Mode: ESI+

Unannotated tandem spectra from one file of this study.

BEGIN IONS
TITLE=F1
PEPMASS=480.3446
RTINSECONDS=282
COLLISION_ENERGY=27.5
69.067 100
480.342 95
68.943 87
END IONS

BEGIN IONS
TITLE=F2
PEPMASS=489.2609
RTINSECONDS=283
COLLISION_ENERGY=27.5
489.260 100
69.003 11
END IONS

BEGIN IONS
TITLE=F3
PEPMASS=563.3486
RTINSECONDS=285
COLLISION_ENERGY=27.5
563.348 100
325.211 19
184.073 16
END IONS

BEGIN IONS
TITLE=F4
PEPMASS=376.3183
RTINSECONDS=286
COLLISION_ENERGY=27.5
376.318 100
69.130 6
END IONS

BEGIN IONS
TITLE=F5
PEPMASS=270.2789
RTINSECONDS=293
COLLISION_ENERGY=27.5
270.279 100
135.002 5
184.889 4
102.091 3
END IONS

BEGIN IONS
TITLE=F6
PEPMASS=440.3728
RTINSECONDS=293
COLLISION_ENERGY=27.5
85.028 100
440.372 81
END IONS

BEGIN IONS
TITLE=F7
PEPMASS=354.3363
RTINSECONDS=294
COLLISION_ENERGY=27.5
97.101 100
69.070 94
END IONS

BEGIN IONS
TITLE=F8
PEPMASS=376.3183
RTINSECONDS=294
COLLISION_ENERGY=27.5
376.318 100
69.086 7
END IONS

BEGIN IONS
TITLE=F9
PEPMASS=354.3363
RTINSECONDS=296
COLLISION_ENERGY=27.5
184.889 100
69.033 98
END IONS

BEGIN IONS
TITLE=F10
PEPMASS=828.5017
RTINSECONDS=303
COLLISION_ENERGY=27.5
184.073 100
69.078 84
98.343 79
END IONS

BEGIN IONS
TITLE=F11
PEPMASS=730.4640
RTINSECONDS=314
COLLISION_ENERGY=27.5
184.073 100
69.289 27
END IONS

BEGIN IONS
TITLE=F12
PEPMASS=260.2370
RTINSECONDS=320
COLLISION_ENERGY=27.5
260.237 100
107.967 3
END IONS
